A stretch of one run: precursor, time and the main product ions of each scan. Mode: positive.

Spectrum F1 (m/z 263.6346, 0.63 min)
strong (>30%): 84.043 110.071 227.114 86.095
medium (5-30%): 199.113 102.053 141.065 90.054 228.115 169.061 210.109 251.148 111.073 166.058

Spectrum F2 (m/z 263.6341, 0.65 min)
strong (>30%): 110.070 84.043 227.113
medium (5-30%): 86.096 199.115 143.117 102.053 228.119 141.063 251.148 93.042 209.101 210.106 111.074

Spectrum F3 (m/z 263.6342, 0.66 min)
strong (>30%): 84.043 110.070 227.112
medium (5-30%): 86.095 102.054 141.065 199.111 111.072 166.060 228.115 143.115 210.111 169.059 90.053

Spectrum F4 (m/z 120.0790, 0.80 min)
strong (>30%): 120.080
medium (5-30%): 103.048 97.001 118.057
weak (<5%): 93.072 108.918

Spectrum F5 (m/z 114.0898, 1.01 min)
strong (>30%): 114.090
medium (5-30%): 108.957 90.952 97.062
weak (<5%): 100.944

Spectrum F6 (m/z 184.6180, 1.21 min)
strong (>30%): 110.072 86.096
medium (5-30%): 141.956 159.975 132.958 166.171 109.074 139.107 160.972 156.076 107.945 139.980 84.958 142.940

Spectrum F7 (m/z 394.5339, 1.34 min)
strong (>30%): 148.058 102.052 178.130 223.155 376.191 157.093 235.092 251.150 110.072
medium (5-30%): 84.041 130.048 311.064 379.206 367.179

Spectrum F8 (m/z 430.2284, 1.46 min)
strong (>30%): 302.172 86.056
medium (5-30%): 272.158 303.161 428.247 171.060 189.122 143.077 235.100 155.017 344.167 170.137
weak (<5%): 329.176 143.119

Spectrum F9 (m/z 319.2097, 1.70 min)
strong (>30%): 171.096
medium (5-30%): 172.100 258.175 206.038 146.055 221.088 286.164 201.120 88.035 176.070 267.107 243.049 277.127 170.056

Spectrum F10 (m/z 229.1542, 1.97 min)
strong (>30%): 229.152
medium (5-30%): 129.104 198.082 100.983 201.005 125.070 172.003 181.098 189.012 183.012 175.114 153.034 154.938 188.019

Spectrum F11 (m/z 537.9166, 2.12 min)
strong (>30%): 350.191 84.043 112.086 416.217 86.058 288.077 171.078 310.150 84.076 175.117 398.688 145.056 186.130 350.693

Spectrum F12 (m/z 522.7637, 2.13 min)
strong (>30%): 332.142 86.094 148.062 472.242 129.101 84.079
medium (5-30%): 522.757 333.153 356.182 239.149 240.131 84.043 185.096 143.082

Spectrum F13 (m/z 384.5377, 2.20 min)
strong (>30%): 110.071 84.043 244.164 101.069 363.179 207.122 86.093 259.074 129.102 84.079 245.169
medium (5-30%): 102.055 196.062 120.078

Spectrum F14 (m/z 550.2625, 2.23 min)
strong (>30%): 235.081 550.259 435.199 304.103
medium (5-30%): 532.257 165.072 322.117 190.060 193.071 129.101 86.058 127.086 217.075 197.104

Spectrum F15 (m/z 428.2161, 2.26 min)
strong (>30%): 380.171 110.070 217.118 314.169 380.674 183.148
medium (5-30%): 129.101 422.210 148.085 235.116 86.092 221.103 269.102 249.096

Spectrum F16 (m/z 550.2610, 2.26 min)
strong (>30%): 235.082 435.199 190.060 304.103 171.076 550.263 217.072 86.058 322.112 165.076 189.079 207.091 436.191 86.093

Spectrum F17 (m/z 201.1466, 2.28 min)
strong (>30%): 86.094 201.147
medium (5-30%): 112.085 84.070 132.101 116.075 184.149 155.971 140.082 130.093 159.940
weak (<5%): 87.091 175.107 182.952

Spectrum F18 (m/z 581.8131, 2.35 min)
strong (>30%): 496.761 497.262
medium (5-30%): 143.080 497.765 86.058 171.074 86.095 143.118 183.147 411.729 155.081 555.291 171.111 127.086

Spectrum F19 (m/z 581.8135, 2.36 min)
strong (>30%): 496.758 497.263
medium (5-30%): 344.179 86.095 171.076 497.765 86.058 127.084 143.081 411.727 143.118 155.077 412.228 229.117

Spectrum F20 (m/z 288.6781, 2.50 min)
strong (>30%): 110.070 116.069 251.150 223.156
medium (5-30%): 86.095 178.133 117.073 252.153 206.128
weak (<5%): 111.073 138.064 183.152

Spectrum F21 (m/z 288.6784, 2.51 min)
strong (>30%): 110.070 116.069 251.150 86.095
medium (5-30%): 223.153 178.134 161.113 224.159 117.074
weak (<5%): 155.093 138.066

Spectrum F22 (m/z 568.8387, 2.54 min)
strong (>30%): 230.113
medium (5-30%): 226.115 231.115 198.122 86.096
weak (<5%): 468.253 213.084

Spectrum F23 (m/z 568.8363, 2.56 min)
strong (>30%): 230.112
medium (5-30%): 231.116 226.119 86.095 339.202 213.086

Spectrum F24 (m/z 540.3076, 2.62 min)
strong (>30%): 200.139 215.137 228.132 86.091 116.071 336.151
medium (5-30%): 340.171 211.138 183.112 143.078 269.165 313.014 244.090 235.105

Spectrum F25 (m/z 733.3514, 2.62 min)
strong (>30%): 618.289 619.279 358.143 505.205 120.080 230.075
medium (5-30%): 506.204 359.126 244.097 185.056 600.266 714.391 243.131 601.253

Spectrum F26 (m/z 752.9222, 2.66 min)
strong (>30%): 215.138 344.182 653.361 588.302 217.134 227.101 226.117 199.108
medium (5-30%): 340.161 229.118 654.371 453.250 245.126 638.346

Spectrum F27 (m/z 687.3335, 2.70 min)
strong (>30%): 229.154 440.251
medium (5-30%): 288.121 212.101 217.081 535.262 167.081 230.159 120.080 441.255 185.088 309.146 86.096 157.095

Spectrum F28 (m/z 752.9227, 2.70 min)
strong (>30%): 215.138 653.345 340.170
medium (5-30%): 226.120 198.126 183.151 286.145 216.139 638.330 211.140 120.079 212.103 408.229 636.336

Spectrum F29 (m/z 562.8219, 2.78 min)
strong (>30%): 344.183 171.149 199.111 120.080 227.100 245.125 455.266 199.144 340.697 118.084 217.129
medium (5-30%): 342.181 405.716 391.208

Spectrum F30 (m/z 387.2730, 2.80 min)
strong (>30%): 205.130
medium (5-30%): 305.030 214.081 120.008 240.907 175.007 321.095 285.082 315.093 97.987 196.018 274.976 333.763 137.053

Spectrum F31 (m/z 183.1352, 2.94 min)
strong (>30%): 183.134
medium (5-30%): 160.052 155.121 86.094 116.965 181.027 159.967 135.955 125.126 138.054 156.131 165.102 112.986 113.966

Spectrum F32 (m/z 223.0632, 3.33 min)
strong (>30%): 223.063 209.009 207.027
medium (5-30%): 133.012 206.032 151.022 180.005 169.028 167.024 200.980 211.007 217.019 167.056 199.993

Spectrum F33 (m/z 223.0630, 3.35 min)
strong (>30%): 191.001 163.029 106.995 207.031 159.005 209.016 192.016 217.075 172.991 208.033
medium (5-30%): 93.067 123.114 151.023 160.987

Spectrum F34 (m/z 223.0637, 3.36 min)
strong (>30%): 223.061 209.008
medium (5-30%): 91.054 195.977 191.993 105.060 210.067 189.004 194.992 125.963 139.916 150.972 196.972

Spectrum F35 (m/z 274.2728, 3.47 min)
strong (>30%): 274.276
medium (5-30%): 255.249 254.246 100.078 233.124 240.941 186.968 88.073 202.107 199.001 256.257 118.086 134.991 102.082

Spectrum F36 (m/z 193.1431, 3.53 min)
strong (>30%): 83.072 82.063
medium (5-30%): 84.079 138.125 96.083 119.007 130.009 139.055 129.092 120.056 96.045 128.055 98.059 151.100

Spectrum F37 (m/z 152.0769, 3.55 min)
strong (>30%): 138.067 109.019 110.051 105.021 129.062 150.078 113.019 92.025 107.028 139.980
medium (5-30%): 82.954 136.070 128.921 130.997

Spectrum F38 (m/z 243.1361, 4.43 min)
strong (>30%): 243.137
medium (5-30%): 226.051 98.986 196.996 204.966 240.906 160.909 217.131 150.940 181.098 176.984 225.160

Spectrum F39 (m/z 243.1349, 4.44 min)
strong (>30%): 243.135
medium (5-30%): 215.024 156.952 198.782 198.020 239.080 223.096 174.059 190.008 226.175 228.231 211.018 74.931 85.064

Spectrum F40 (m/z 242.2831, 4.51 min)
strong (>30%): 242.286
medium (5-30%): 236.088 209.122 183.003 154.082 218.049 214.994 189.058 125.072 184.960 197.186 102.969 215.032 220.007

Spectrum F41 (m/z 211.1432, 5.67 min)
strong (>30%): 211.145
medium (5-30%): 86.095 183.153 87.096 194.116 166.987 183.127 153.044

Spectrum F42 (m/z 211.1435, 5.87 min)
strong (>30%): 211.141
medium (5-30%): 86.093 143.960 86.109 98.057 141.112 138.129 155.153 183.145 138.113
weak (<5%): 97.061 125.984 184.149 185.043

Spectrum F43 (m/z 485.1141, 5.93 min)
strong (>30%): 485.114
medium (5-30%): 232.846
weak (<5%): 112.045 423.841 300.064 203.952 266.884 422.436 374.082 406.033 340.003 256.952 301.062 323.091

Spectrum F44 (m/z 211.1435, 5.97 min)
strong (>30%): 211.145
medium (5-30%): 138.134 121.033 155.083 183.150 138.055 86.092 189.083 115.095 89.057 99.063 100.075 173.992

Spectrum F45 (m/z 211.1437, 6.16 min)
strong (>30%): 211.141
medium (5-30%): 86.098 154.076 181.069 87.101 150.981 167.078 195.993
weak (<5%): 185.164 126.087 155.153 149.010 138.127 185.104

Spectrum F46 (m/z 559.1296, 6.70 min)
strong (>30%): 559.130
medium (5-30%): 373.099
weak (<5%): 227.033 373.066 356.072 224.067 300.065 355.070 301.215 476.914 232.107 209.032 303.220 115.038

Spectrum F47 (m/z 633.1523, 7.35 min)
strong (>30%): 633.149
medium (5-30%): 373.106
weak (<5%): 356.078 374.108 355.063 357.070 220.872 193.031 226.042 358.062 375.075 434.883 447.093 117.968

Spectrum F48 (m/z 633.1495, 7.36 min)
strong (>30%): 633.149
weak (<5%): 356.070 299.061 300.074 374.091 375.097 373.102 223.060 285.011 226.045 227.024 283.038 361.007 358.069

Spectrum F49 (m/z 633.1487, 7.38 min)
strong (>30%): 633.150
weak (<5%): 372.107 357.065 137.139 293.089 225.041 300.064 431.077 522.129 91.051 264.928 223.058 360.027 185.124

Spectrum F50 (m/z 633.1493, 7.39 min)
strong (>30%): 633.152
medium (5-30%): 223.064 208.967 226.052 226.034 209.032 225.044 181.106 308.119 444.723 227.039 175.986 235.066 263.082

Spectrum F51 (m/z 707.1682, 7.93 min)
strong (>30%): 707.167
medium (5-30%): 373.093 223.067
weak (<5%): 355.080 286.009 371.100 357.062 167.054 299.077 447.111 297.078 431.096 372.112 430.103

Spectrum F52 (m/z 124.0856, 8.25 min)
strong (>30%): 124.087
medium (5-30%): 97.082 83.059 121.048

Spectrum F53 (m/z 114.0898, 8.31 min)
strong (>30%): 114.090
medium (5-30%): 92.944 98.005 100.003 90.000
weak (<5%): 90.945

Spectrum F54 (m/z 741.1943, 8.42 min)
strong (>30%): 299.059 300.063 167.054 355.071 225.040 359.029 239.091 149.043
medium (5-30%): 429.088 344.978 281.048 415.034 503.113 301.059

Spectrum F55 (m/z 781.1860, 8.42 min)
strong (>30%): 781.183
medium (5-30%): 372.104 373.098 225.045 371.095 356.070
weak (<5%): 227.022 297.074 299.065 286.004 301.062 355.068 359.030 300.058

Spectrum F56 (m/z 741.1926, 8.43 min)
strong (>30%): 299.059 239.092 225.045 300.061 503.105 149.042 355.076
medium (5-30%): 301.060 359.028 417.014 335.146 360.033 190.894 359.053

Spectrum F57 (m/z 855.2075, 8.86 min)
strong (>30%): 855.208 371.098
medium (5-30%): 223.064 373.098 355.069 299.062 372.104 357.067 429.089 225.041 359.026 374.099 300.065 431.087

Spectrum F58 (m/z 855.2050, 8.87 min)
strong (>30%): 855.209
medium (5-30%): 371.101 373.101 357.065 372.101 355.070 225.042 356.070 446.118 300.062 301.061 223.064 361.022 445.125

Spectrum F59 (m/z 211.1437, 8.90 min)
strong (>30%): 211.146
medium (5-30%): 98.059 86.090 155.158 139.083 126.128 135.115 125.063 140.140 151.146
weak (<5%): 123.080 153.065

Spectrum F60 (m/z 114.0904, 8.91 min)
strong (>30%): 114.088
medium (5-30%): 79.052 97.060

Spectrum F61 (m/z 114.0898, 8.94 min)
strong (>30%): 114.090
medium (5-30%): 79.054 111.515 97.063 102.501

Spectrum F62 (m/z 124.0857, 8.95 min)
strong (>30%): 124.085
medium (5-30%): 83.056
weak (<5%): 116.974

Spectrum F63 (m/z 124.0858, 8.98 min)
strong (>30%): 124.086
medium (5-30%): 124.037 123.092
weak (<5%): 123.965

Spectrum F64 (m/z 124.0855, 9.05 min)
strong (>30%): 124.086
weak (<5%): 101.947 84.051 107.091 115.962 107.060 106.066

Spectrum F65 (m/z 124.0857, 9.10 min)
strong (>30%): 124.086
medium (5-30%): 83.058
weak (<5%): 106.073

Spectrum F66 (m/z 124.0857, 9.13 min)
strong (>30%): 124.087
medium (5-30%): 83.059 84.052
weak (<5%): 108.058

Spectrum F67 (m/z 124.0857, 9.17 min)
strong (>30%): 124.085
weak (<5%): 108.049

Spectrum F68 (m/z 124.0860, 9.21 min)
strong (>30%): 124.085
weak (<5%): 83.058 83.043 115.961

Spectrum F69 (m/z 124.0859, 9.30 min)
strong (>30%): 124.086
medium (5-30%): 123.092 123.963
weak (<5%): 124.039

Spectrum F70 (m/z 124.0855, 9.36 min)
strong (>30%): 124.086
medium (5-30%): 83.059 107.057 80.043

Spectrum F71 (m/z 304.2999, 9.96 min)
strong (>30%): 304.302
medium (5-30%): 212.237 91.053 302.306 162.996 118.059 213.239 302.342 187.097
weak (<5%): 233.087 101.055

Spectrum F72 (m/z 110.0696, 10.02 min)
strong (>30%): 97.008 88.002 106.016
medium (5-30%): 100.009 98.007 107.012
weak (<5%): 108.013 78.999

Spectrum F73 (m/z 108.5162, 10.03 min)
strong (>30%): 97.008 87.002 96.008 88.004 106.014
medium (5-30%): 107.015 77.999 86.003 98.010 78.998 97.948 101.008 95.012
weak (<5%): 106.845

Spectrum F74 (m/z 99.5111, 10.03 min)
strong (>30%): 97.009
medium (5-30%): 88.002 98.007 87.002
weak (<5%): 89.001 78.998

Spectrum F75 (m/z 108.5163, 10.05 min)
strong (>30%): 96.007 87.003
medium (5-30%): 86.005 97.007 95.010 106.013 105.013 77.999 98.013
weak (<5%): 90.947 88.004 107.012

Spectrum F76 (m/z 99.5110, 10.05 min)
strong (>30%): 97.008 87.003 88.003
medium (5-30%): 96.008 98.004 88.022 78.999 90.944 89.001

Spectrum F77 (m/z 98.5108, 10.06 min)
strong (>30%): 87.003 96.008 97.008
medium (5-30%): 88.003 95.011 90.946 78.998 77.999 86.004

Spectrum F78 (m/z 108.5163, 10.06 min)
strong (>30%): 87.003 96.007
medium (5-30%): 105.014 86.006 95.010
weak (<5%): 88.002

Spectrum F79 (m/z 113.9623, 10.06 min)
strong (>30%): 90.946 113.962
medium (5-30%): 108.957 100.942 99.005 108.010
weak (<5%): 102.007

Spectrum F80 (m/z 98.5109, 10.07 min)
strong (>30%): 87.003 96.008
medium (5-30%): 97.009 95.011 77.999 86.003
weak (<5%): 90.947

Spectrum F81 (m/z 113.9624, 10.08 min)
strong (>30%): 90.947 113.962 108.957
medium (5-30%): 100.942 99.005 108.010

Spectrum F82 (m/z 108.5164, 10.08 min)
strong (>30%): 87.003 96.008
medium (5-30%): 105.013 77.998 95.011 86.006

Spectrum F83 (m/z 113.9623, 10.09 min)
strong (>30%): 90.946 113.962 108.957
medium (5-30%): 100.942

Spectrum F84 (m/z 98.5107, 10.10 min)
strong (>30%): 87.003 96.008
medium (5-30%): 97.008 95.010 77.998

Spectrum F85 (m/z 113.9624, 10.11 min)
strong (>30%): 90.946 113.962
medium (5-30%): 108.956 100.942 108.009

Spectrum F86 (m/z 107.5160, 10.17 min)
strong (>30%): 86.005 87.003 96.008 95.011
medium (5-30%): 93.020 88.930 104.017 85.006 90.948

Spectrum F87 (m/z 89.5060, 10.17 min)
strong (>30%): 87.003
medium (5-30%): 86.005
weak (<5%): 77.997

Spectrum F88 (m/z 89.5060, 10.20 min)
strong (>30%): 87.002
weak (<5%): 77.997 86.002

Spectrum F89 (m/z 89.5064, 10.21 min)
strong (>30%): 87.002
medium (5-30%): 77.997 86.005

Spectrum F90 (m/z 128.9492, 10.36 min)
strong (>30%): 82.037 110.059 111.074 110.022 90.901 97.008

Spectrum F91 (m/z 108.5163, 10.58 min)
strong (>30%): 96.009 87.002
medium (5-30%): 86.006 94.007 105.008

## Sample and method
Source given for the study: Homo sapiens
Acquired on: maXis
Preparation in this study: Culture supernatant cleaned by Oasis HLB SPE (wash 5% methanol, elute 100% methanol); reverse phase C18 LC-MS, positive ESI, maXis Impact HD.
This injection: method: C18 reverse phase, positive ESI, maXis Impact HD; material: culture supernatant; extract: SPE, 100% methanol elution; medium: reinforced clostridial medium; strain: Clostridium cadaveris CC40 001C; setting: anaerobic
Project: HMP cultures full set
